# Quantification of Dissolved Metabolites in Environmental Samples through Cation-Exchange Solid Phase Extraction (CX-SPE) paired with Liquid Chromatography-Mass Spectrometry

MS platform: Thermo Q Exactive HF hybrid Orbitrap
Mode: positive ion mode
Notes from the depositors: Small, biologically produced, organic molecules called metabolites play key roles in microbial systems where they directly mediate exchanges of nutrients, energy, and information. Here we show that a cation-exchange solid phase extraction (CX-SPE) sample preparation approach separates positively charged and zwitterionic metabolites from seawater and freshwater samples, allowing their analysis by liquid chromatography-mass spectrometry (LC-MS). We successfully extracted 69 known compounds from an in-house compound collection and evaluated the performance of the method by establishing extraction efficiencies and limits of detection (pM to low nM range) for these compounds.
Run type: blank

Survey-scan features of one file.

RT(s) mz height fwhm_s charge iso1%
665 133.063 2.3e4 22 - -
665 153.114 2.0e4 19 - -
665 178.109 1.7e4 9 - -
665 181.109 1.6e4 8 - -
665 123.067 1.5e4 6 - -
666 170.027 1.6e4 90 - -
667 67.030 1.6e4 28 - -
668 116.082 1.7e4 18 - -
668 98.097 1.7e4 23 - -
668 210.113 1.7e4 9 - -
670 178.058 2.4e4 252 - -
670 420.121 1.8e4 40 - -
670 150.113 1.8e4 18 - -
671 159.113 2.0e4 45 - -
673 131.126 1.5e4 20 - -
674 274.911 3.1e4 34 - -
674 129.957 1.6e4 25 - -
674 421.174 1.5e4 19 - -
676 140.034 2.8e4 106 - -
676 322.868 1.7e4 37 - -
677 266.173 2.4e4 143 - -
677 132.077 2.1e4 30 - -
677 313.997 1.7e4 41 - -
678 292.877 1.7e4 24 - -
680 419.002 2.6e4 31 - -
681 452.322 1.9e4 72 - -
681 98.097 1.5e4 20 - -
681 412.993 1.5e4 8 - -
682 149.060 1.5e4 16 - -
684 155.082 1.6e4 44 - -
685 397.020 1.1e5 22 - -
685 453.015 7.7e4 18 1 18
685 352.059 6.3e4 17 - -
685 564.144 3.4e4 18 - -
685 586.126 2.6e4 18 - -
685 454.978 1.6e4 14 - -
685 335.159 1.5e4 37 - -
686 431.033 9.3e4 15 1 17
686 141.047 5.7e4 27 - -
686 170.093 3.1e4 9 - -
